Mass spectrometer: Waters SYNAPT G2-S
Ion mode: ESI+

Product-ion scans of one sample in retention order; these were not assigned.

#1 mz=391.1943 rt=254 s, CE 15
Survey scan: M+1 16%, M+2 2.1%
103.0577, 450
124.0445, 394
149.0225, 999
149.9861, 267
150.9330, 422
151.0042, 281
169.0578, 278
173.0959, 295
175.1142, 549
177.1258, 436
193.0624, 324
197.0790, 408
202.0749, 267
221.0836, 267
233.0635, 266
244.8456, 310
249.0295, 985
257.1898, 267
281.8724, 366
284.0393, 338
285.8914, 422
288.0186, 464
309.7636, 394
321.1286, 352
345.0246, 450
350.1151, 267
375.4563, 366
391.1934, 408

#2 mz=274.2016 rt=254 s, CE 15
107.0482, 412
128.0618, 634
132.9055, 888
133.9013, 396
133.9092, 534
133.9140, 969
144.1010, 460
145.1002, 507
147.0117, 412
147.1211, 476
150.9149, 507
151.0771, 999
151.9218, 365
166.9303, 619
167.9196, 396
167.9287, 460
168.9232, 380
176.9626, 444
176.9873, 428
177.8971, 453
201.0518, 983
205.0993, 444
209.0496, 967
215.1299, 714
224.1257, 523
229.0845, 587
236.9431, 412
274.2018, 619

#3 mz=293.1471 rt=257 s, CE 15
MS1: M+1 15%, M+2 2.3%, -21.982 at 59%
104.0625, 241
109.0284, 340
134.0609, 428
149.1069, 274
152.1061, 230
153.0202, 230
161.0589, 450
163.0692, 527
170.0206, 736
170.0281, 902
178.0809, 395
179.0386, 263
186.0275, 439
188.0361, 296
189.9238, 505
190.0073, 274
199.0334, 406
211.8968, 252
213.8836, 220
218.8193, 220
219.0704, 351
238.8918, 318
248.1234, 291
248.1336, 247
273.9281, 307
276.1203, 459
276.1264, 239
293.1441, 999

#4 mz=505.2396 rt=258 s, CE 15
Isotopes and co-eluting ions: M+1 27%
113.9392, 205
117.0695, 125
157.1002, 330
172.0748, 147
185.0438, 387
198.0580, 199
204.1397, 193
223.0210, 165
239.1147, 176
241.1264, 216
248.0956, 148
265.1248, 125
271.0443, 170
294.8351, 165
296.1302, 233
297.8070, 136
299.0868, 165
310.1099, 165
313.1817, 165
331.1212, 131
331.1873, 999
333.1236, 119
333.1351, 210
333.9481, 119
340.0856, 176
345.0835, 170
467.0440, 125
505.2415, 637

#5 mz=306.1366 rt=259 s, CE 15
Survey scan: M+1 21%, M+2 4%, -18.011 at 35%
104.9997, 299
121.1008, 905
130.0657, 521
131.0847, 707
140.1138, 205
147.0444, 283
149.0996, 602
150.0939, 205
162.0895, 228
163.0471, 197
163.1207, 189
165.9802, 433
166.0825, 329
166.1211, 212
167.1112, 252
169.1142, 197
173.0594, 291
175.0891, 307
180.1019, 188
186.8983, 244
191.8676, 188
208.9010, 393
209.8708, 999
209.8789, 729
227.8876, 205
245.8621, 260
266.9974, 220
273.1515, 268

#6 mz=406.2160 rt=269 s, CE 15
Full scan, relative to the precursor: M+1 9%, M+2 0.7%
145.0628, 57
149.0953, 52
152.0574, 62
172.8772, 49
194.2056, 72
206.0091, 54
206.9996, 85
232.1023, 90
233.1499, 248
234.0788, 51
240.9870, 57
241.1941, 59
248.0304, 70
248.9570, 49
249.9751, 49
251.8843, 49
256.8466, 88
259.1175, 59
277.0717, 59
285.9188, 64
290.0437, 72
294.8124, 52
312.9718, 67
315.7155, 62
363.0844, 83
385.4480, 67
401.2333, 54
406.2143, 999

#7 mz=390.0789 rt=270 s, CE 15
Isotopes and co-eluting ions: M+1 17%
101.0305, 304
109.9820, 219
128.9880, 140
132.0440, 225
143.0225, 148
145.0649, 162
149.0232, 999
150.0250, 392
150.0832, 205
152.0654, 184
153.0211, 169
161.0593, 268
171.0832, 127
182.1877, 134
200.0726, 212
214.0092, 304
216.8373, 226
231.0646, 162
233.0335, 233
263.0408, 381
271.1451, 155
287.0255, 198
304.8022, 275
307.9954, 148
309.0658, 212
313.1113, 191
350.8088, 148
374.1616, 233

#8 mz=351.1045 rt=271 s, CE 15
113.0417, 444
151.9925, 511
168.9220, 422
171.8579, 577
172.0862, 555
174.1008, 555
177.0731, 598
187.1979, 776
192.1001, 821
193.0538, 733
197.0116, 999
200.8404, 422
204.0944, 555
209.8400, 644
209.8750, 688
210.8774, 422
219.1043, 599
223.0668, 444
224.8658, 577
233.0437, 511
233.1537, 466
247.0640, 444
251.0962, 866
255.7862, 422
262.0564, 555
285.1070, 577
304.0115, 733
319.2054, 644

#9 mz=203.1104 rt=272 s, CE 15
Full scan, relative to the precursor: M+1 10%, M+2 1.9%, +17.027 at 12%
103.9273, 509
104.8698, 490
110.9743, 364
112.9260, 411
114.0388, 431
115.0494, 451
116.9726, 467
117.0714, 470
119.0188, 549
119.1192, 431
129.0624, 549
129.0724, 391
135.9064, 451
143.1592, 353
143.9068, 324
146.0964, 372
146.8872, 529
159.0211, 431
159.9734, 666
161.0532, 999
161.0611, 451
163.0234, 294
163.8697, 686
164.0622, 294
177.1808, 329
180.0020, 313
188.0611, 294
198.2222, 313

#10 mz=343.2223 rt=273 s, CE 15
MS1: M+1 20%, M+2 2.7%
107.0853, 60
129.0768, 82
138.1269, 117
140.1057, 189
141.1113, 123
144.1024, 180
163.0772, 66
167.1083, 78
172.1208, 117
175.9858, 102
192.9911, 75
197.0975, 84
200.1271, 63
201.1002, 78
217.9301, 111
223.0994, 87
225.0748, 60
230.1333, 81
235.7738, 78
237.9771, 60
238.1692, 78
241.1142, 69
267.8702, 72
273.0881, 81
276.1339, 168
294.9596, 60
325.0959, 156
343.2205, 999

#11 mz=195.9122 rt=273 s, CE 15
113.9641, 385
114.9482, 463
128.0897, 487
132.9028, 463
141.0571, 658
142.9743, 463
145.0818, 950
146.0690, 999
154.0639, 634
158.0607, 439
160.0370, 560
165.0748, 828
171.0870, 435
182.0609, 463

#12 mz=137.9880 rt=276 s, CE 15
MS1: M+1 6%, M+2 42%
138.0540, 999

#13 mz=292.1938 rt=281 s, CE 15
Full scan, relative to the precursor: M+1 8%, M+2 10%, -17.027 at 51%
105.0680, 541
107.0847, 999
116.9304, 621
117.0695, 740
125.0959, 449
133.0778, 397
137.0600, 449
143.0819, 449
145.0995, 725
145.9341, 656
148.0158, 432
151.0811, 466
152.0591, 363
161.1327, 821
162.0310, 341
162.0594, 345
164.0234, 691
164.9855, 553
166.0670, 553
173.0941, 553
179.0883, 380
194.0964, 328
197.0803, 898
202.0496, 466
213.8880, 345
246.1426, 397
274.1951, 432
289.7537, 691

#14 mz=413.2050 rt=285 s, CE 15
104.0478, 136
111.0460, 164
113.0236, 288
113.9385, 164
127.0370, 284
133.9814, 129
142.0695, 226
143.9358, 155
155.0344, 999
156.0372, 213
175.1119, 173
175.9554, 146
181.9543, 129
224.8362, 124
237.0716, 189
237.0769, 130
237.1078, 111
238.0814, 147
256.0176, 124
257.0295, 195
285.0517, 133
300.0061, 129
313.8504, 120
352.1978, 120
353.8077, 133
381.0298, 129
397.1900, 240
413.2087, 967

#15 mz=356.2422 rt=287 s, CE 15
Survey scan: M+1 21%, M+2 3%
107.0472, 403
108.0811, 263
144.9390, 298
158.0992, 349
170.9881, 298
171.8534, 333
175.0432, 543
183.0823, 754
183.0995, 333
185.0719, 508
195.0727, 263
199.1246, 421
201.1661, 421
204.0368, 421
206.8208, 736
225.1222, 280
233.8522, 666
247.0984, 365
250.9644, 368
251.0413, 575
252.0429, 403
264.0059, 333
278.1168, 999
279.8764, 315
283.8115, 491
299.8927, 368
312.1646, 491
327.1765, 280

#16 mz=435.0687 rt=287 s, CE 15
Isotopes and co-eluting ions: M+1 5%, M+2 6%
135.0292, 519
143.0874, 440
146.9906, 659
162.1535, 420
166.0785, 380
176.9683, 480
189.0895, 899
197.2448, 415
203.0264, 460
224.1093, 518
240.9742, 420
247.0401, 619
252.0066, 420
254.9125, 380
254.9772, 500
259.0931, 999
259.1246, 579
260.0927, 400
268.8503, 819
284.0453, 459
289.0748, 579
295.8304, 539
299.9910, 599
312.9452, 739
320.2068, 599
331.1136, 739
334.9266, 400
353.4070, 400

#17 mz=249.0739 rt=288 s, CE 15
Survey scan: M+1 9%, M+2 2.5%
111.8539, 140
120.0827, 223
124.0422, 152
125.0618, 177
125.9972, 318
129.0680, 185
132.9048, 890
133.9115, 191
135.8279, 159
141.0693, 286
141.9394, 140
142.8876, 216
149.9059, 919
150.9137, 999
151.9214, 140
166.0491, 146
167.9150, 292
167.9198, 230
176.0423, 165
178.9126, 198
182.9345, 134
186.0691, 299
188.9303, 255
190.9326, 426
204.1439, 248
205.1357, 223
220.8819, 146
224.1264, 140

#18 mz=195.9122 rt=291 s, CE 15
105.0713, 413
112.9540, 310
114.0903, 324
116.0629, 999
116.9333, 258
117.9343, 448
124.0499, 258
126.1234, 758
139.0731, 844
141.0663, 315
141.0706, 391
153.0698, 534
155.1589, 309
166.0647, 706
167.0840, 258

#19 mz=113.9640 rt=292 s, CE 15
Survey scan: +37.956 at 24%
114.0666, 999

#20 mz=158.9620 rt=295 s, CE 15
131.0466, 347
131.0510, 999

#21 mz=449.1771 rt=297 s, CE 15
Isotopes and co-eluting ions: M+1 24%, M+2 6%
123.0434, 186
128.1079, 29
138.0907, 131
147.0444, 32
149.0605, 49
149.0994, 25
154.1207, 33
274.1142, 21
276.1590, 999
277.1620, 103
449.1775, 962

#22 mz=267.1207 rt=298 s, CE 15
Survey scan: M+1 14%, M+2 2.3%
105.0870, 191
117.0673, 234
132.9037, 999
132.9948, 298
138.1299, 255
150.9111, 202
156.0466, 159
156.8916, 712
157.8925, 723
158.9037, 298
159.0446, 170
159.0675, 159
163.9996, 170
167.8706, 170
180.9196, 170
181.0997, 213
183.9290, 201
185.1015, 244
185.8817, 168
192.9134, 219
195.1265, 242
198.9274, 191
207.0893, 319
209.8745, 202
213.0569, 298
225.0377, 478
246.0314, 255
267.1214, 500

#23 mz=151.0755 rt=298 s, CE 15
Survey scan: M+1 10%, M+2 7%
124.0228, 999
151.0794, 712

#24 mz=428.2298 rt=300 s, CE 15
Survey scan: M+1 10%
108.9152, 13
114.8877, 13
121.0820, 15
155.0854, 16
155.9140, 16
175.0722, 14
180.0947, 16
186.0326, 12
216.2599, 13
241.9622, 13
253.1375, 12
266.7312, 15
270.8925, 28
277.1496, 14
346.0748, 13
351.7950, 14
357.2238, 14
360.1737, 22
368.2539, 13
370.2810, 14
385.3093, 14
388.0652, 21
389.6829, 21
402.1272, 16
412.5044, 14
414.2144, 15
426.4332, 15
428.2299, 999

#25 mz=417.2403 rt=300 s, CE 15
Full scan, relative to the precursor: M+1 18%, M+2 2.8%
112.9893, 490
121.1028, 423
123.0802, 755
130.0673, 512
144.1010, 468
149.0233, 535
180.1393, 579
182.0596, 468
191.0417, 512
197.0954, 670
220.1030, 512
226.0667, 713
245.1244, 999
249.1966, 579
249.8340, 535
251.8691, 557
252.2057, 779
257.8480, 535
259.9357, 624
262.9470, 579
269.9826, 468
297.0375, 691
312.8471, 468
328.8770, 713
334.2937, 691
339.8357, 446
375.6850, 557
397.3972, 824

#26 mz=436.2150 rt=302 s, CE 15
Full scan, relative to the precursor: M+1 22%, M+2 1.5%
105.0724, 412
150.8418, 299
151.9941, 285
175.9901, 460
181.9656, 539
219.0097, 270
224.9282, 571
238.1121, 349
241.9959, 476
248.8569, 396
251.8332, 507
252.7476, 539
260.1315, 365
261.0722, 999
261.1229, 365
275.7129, 460
275.8929, 523
293.1541, 412
326.0175, 523
334.8632, 365
338.8515, 349
350.8176, 682
353.7950, 539
355.9520, 301
356.3156, 476
409.1654, 587
415.2107, 587
436.2136, 285

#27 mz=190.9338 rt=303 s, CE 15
107.0495, 678
111.0577, 999
111.9674, 606
119.0848, 714
172.1120, 640

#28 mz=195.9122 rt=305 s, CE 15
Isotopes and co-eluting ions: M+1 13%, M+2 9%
105.0543, 459
107.0492, 783
113.9620, 648
117.9366, 756
120.9004, 481
138.9526, 513
141.0710, 972
152.0614, 999
153.0630, 378
154.9455, 459
155.9624, 567
156.9635, 702

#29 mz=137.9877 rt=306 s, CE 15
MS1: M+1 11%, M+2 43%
109.4616, 999

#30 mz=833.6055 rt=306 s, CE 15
259.1457, 379
276.9188, 379
291.1530, 344
321.9536, 517
328.2208, 344
352.7799, 431
369.7694, 310
369.8840, 620
382.0374, 568
411.1645, 362
415.1373, 448
458.2140, 379
503.7840, 396
516.2554, 258
540.1053, 276
559.9637, 379
569.1473, 310
606.7385, 396
632.6310, 241
638.2546, 413
668.3731, 482
669.3546, 413
688.3094, 327
697.7794, 258
727.0872, 431
750.2410, 534
827.1132, 999

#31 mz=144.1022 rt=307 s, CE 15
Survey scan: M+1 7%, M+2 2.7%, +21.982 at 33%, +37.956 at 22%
144.1008, 999

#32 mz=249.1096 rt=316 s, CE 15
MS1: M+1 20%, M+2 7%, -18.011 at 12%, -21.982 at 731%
101.1237, 115
101.9187, 111
106.9778, 111
109.0602, 166
128.1397, 161
132.9025, 591
132.9063, 323
145.0627, 126
148.9045, 111
149.9071, 999
152.0581, 187
154.9057, 115
155.1642, 135
158.8530, 136
165.0944, 267
167.9181, 192
174.0258, 116
176.1797, 156
180.8300, 120
184.9359, 262
188.9393, 177
220.8878, 146
230.8201, 141
230.9098, 141
233.7847, 126
233.8496, 212
242.7913, 172
244.1717, 293

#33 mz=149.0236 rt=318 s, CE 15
126.0436, 999

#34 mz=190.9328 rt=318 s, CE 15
107.0523, 463
107.1200, 463
118.0422, 779
119.0866, 366
130.0640, 414
135.0444, 463
138.0695, 999
147.9470, 560
148.0526, 512
149.1160, 707
154.8776, 877
174.1490, 950
183.0118, 366

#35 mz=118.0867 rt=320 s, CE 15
102.0922, 319
111.3278, 319
118.0838, 999

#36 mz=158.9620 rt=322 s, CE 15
122.9879, 848
124.3674, 999

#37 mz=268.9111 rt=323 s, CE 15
102.0542, 318
111.0429, 545
129.0709, 590
131.0022, 386
132.9042, 999
133.0654, 704
133.9810, 318
136.1125, 363
141.0679, 340
142.0809, 431
143.0729, 500
143.0859, 318
150.9168, 659
168.9179, 340
173.0008, 340
175.0082, 340
182.9387, 454
183.0111, 427
183.1176, 636
185.0277, 431
192.8792, 340
197.1308, 431
210.8998, 340
212.0496, 726
246.0240, 404
251.1202, 726
258.0232, 340
264.0033, 613

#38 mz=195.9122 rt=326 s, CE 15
108.0531, 971
113.9619, 999
116.9278, 659
118.9192, 520
138.0655, 555
152.0654, 971
155.9424, 486
160.9650, 694
170.0680, 616
181.0679, 520
194.0987, 729

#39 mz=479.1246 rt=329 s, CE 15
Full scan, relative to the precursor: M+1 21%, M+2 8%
115.0551, 162
153.0238, 376
159.0100, 95
187.1480, 249
260.7843, 115
281.1145, 226
285.0792, 186
285.1078, 131
293.1821, 146
297.0814, 115
303.0884, 999
304.0890, 146
304.0986, 172
305.1018, 158
321.1019, 178
323.1012, 95
325.2741, 119
337.0851, 131
363.1134, 127
375.1170, 107
392.9961, 111
400.9194, 103
419.0895, 146
437.5218, 111
440.1022, 150
442.1604, 119
453.8329, 119
479.1187, 241

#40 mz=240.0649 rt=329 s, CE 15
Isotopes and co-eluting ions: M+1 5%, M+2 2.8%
109.0784, 360
118.0659, 276
129.0682, 258
131.9196, 241
132.9067, 448
137.9982, 999
152.0778, 258
152.9168, 740
153.9537, 241
167.0856, 465
169.0633, 431
170.0569, 982
182.8693, 310
184.0889, 344
195.0209, 241
197.1004, 362
197.9943, 241
225.0539, 241

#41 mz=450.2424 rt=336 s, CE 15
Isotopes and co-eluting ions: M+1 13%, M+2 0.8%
115.9545, 8
116.1349, 8
116.9584, 7
197.7698, 7
202.0255, 9
217.0296, 7
221.0879, 9
260.2268, 8
284.9761, 7
297.0152, 7
301.2411, 9
313.2788, 7
316.0518, 7
323.0039, 8
324.8481, 9
329.9768, 8
346.6612, 8
348.1845, 9
350.9384, 7
352.8677, 7
361.0669, 13
372.1643, 8
374.8528, 49
398.2979, 10
408.1945, 7
422.8404, 7
432.6884, 11
450.2423, 999

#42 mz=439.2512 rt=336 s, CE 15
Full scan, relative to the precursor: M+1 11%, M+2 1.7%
114.9436, 123
147.9963, 118
151.9890, 179
153.8295, 999
156.0906, 123
157.1025, 149
177.1128, 123
188.0852, 318
191.0961, 133
218.0391, 118
221.0636, 143
223.9717, 123
259.1276, 118
261.1301, 128
264.0695, 118
265.1786, 178
267.1577, 174
282.0765, 128
301.1158, 138
331.9861, 118
339.8315, 133
366.9840, 143
368.0458, 118
391.1964, 149
399.9708, 169
418.2358, 164
428.0876, 138
431.0421, 215

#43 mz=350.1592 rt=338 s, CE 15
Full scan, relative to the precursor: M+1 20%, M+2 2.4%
105.0689, 336
113.9650, 436
118.0419, 343
126.0290, 436
140.0836, 374
145.0652, 452
145.0918, 483
147.0142, 374
159.1154, 405
169.8628, 370
175.0838, 873
181.1299, 359
185.8724, 372
189.0524, 999
192.8873, 514
202.9762, 374
221.0663, 374
226.8330, 763
228.9949, 343
229.0500, 405
243.1121, 343
265.0685, 577
278.1206, 359
287.1673, 436
289.9938, 374
307.0576, 343
332.1242, 499
341.1367, 374

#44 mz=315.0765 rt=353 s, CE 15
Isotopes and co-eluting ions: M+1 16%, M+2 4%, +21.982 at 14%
105.0667, 405
105.0717, 795
109.0656, 368
117.0730, 497
119.0855, 778
129.0700, 432
146.1041, 540
156.0677, 421
157.1002, 389
159.1183, 735
169.0889, 421
172.9901, 508
173.0994, 368
183.1168, 584
193.0997, 465
198.0934, 400
199.1267, 441
211.0818, 573
212.0997, 647
229.1965, 519
234.0614, 584
234.1422, 400
236.0855, 421
239.1801, 540
255.1140, 562
285.1859, 999
286.1964, 509
297.7494, 432

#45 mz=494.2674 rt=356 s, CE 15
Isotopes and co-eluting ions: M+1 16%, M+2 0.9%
131.0858, 10
133.1033, 10
158.8988, 17
161.0920, 10
170.0479, 11
206.0410, 12
219.0355, 13
223.9498, 9
245.1584, 10
258.1962, 13
270.1200, 9
271.1224, 14
283.1729, 11
285.1882, 21
299.1273, 10
301.1806, 10
305.7680, 10
311.1679, 10
315.1561, 16
319.2239, 15
389.1810, 14
418.2015, 10
422.0706, 12
429.3321, 14
450.7512, 13
452.1469, 10
465.1633, 13
494.2678, 999

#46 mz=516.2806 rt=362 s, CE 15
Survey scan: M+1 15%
120.0799, 53
129.0703, 64
159.0829, 78
165.0946, 59
179.0522, 61
207.1198, 64
220.1255, 73
227.1105, 102
259.1384, 191
262.1494, 52
267.1178, 54
269.1152, 73
272.0457, 75
279.1599, 66
285.0713, 56
294.1014, 50
296.1608, 54
299.1004, 54
324.0706, 54
331.0912, 61
340.1199, 82
341.1395, 75
341.1712, 59
342.0898, 99
409.2114, 56
422.0400, 56
504.9879, 57
516.2801, 999

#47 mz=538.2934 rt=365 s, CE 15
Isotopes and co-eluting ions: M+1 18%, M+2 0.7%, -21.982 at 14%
101.9049, 32
106.9796, 16
127.0233, 13
152.9452, 14
158.0606, 15
177.0591, 15
206.1083, 15
244.1252, 26
249.9025, 14
267.1007, 23
279.0117, 20
287.0430, 19
297.0520, 14
300.0781, 19
317.1081, 24
331.3808, 19
345.1296, 23
361.1175, 18
363.1172, 14
363.2465, 19
365.1693, 20
425.7349, 14
452.9841, 19
480.8493, 15
496.1487, 14
497.4680, 14
511.9568, 14
538.2942, 999

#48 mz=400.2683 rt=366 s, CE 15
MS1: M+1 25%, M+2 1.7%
115.0096, 198
125.0344, 232
125.9014, 215
130.9889, 206
147.0822, 361
151.0380, 473
161.1196, 215
161.1333, 999
163.1176, 249
167.0386, 267
189.0431, 344
198.9687, 284
202.0286, 206
217.0578, 318
225.1478, 753
235.1133, 198
242.0228, 241
255.0943, 387
279.0952, 292
293.2150, 421
311.7825, 198
318.9934, 215
320.1223, 337
320.1302, 225
327.1956, 206
355.1689, 310
359.1079, 310
382.1211, 258

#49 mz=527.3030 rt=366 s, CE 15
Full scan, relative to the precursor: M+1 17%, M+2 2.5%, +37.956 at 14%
141.0190, 517
148.0050, 460
149.1332, 517
151.0724, 359
168.9809, 943
180.0963, 380
180.1031, 555
199.0192, 437
199.0255, 362
212.1166, 449
221.1514, 404
235.0777, 528
267.0262, 400
267.0338, 596
300.2433, 438
332.2251, 404
351.1615, 831
351.2180, 842
352.1610, 741
353.2361, 460
355.2042, 415
357.0464, 842
375.0510, 504
375.0622, 618
397.4271, 920
411.1588, 370
411.3095, 393
471.2897, 999

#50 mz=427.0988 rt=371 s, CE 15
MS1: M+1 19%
121.0653, 132
121.0901, 143
125.0065, 121
132.0890, 104
145.1019, 146
149.0991, 104
151.0052, 114
171.8620, 157
179.9948, 129
180.1028, 136
191.0728, 164
195.1354, 121
203.0836, 179
209.0869, 154
226.9312, 111
230.0334, 150
235.1015, 114
253.1421, 999
254.1443, 318
258.9934, 129
267.0278, 179
299.3221, 121
309.0833, 168
354.1225, 121
374.1269, 121
386.2002, 132
397.1586, 121
410.1688, 118

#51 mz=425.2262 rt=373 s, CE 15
136.0823, 137
147.0434, 137
165.0519, 156
166.0558, 406
172.9758, 165
183.0819, 151
194.1082, 175
205.1261, 170
207.1020, 223
221.9970, 137
225.0734, 161
227.0285, 142
249.1255, 198
249.1475, 189
251.0887, 146
251.0957, 203
251.1684, 180
253.1335, 205
253.1395, 150
253.1952, 151
267.0316, 999
282.1546, 307
291.0262, 246
320.1432, 146
333.2232, 184
336.2511, 165
384.1333, 213
425.2266, 292
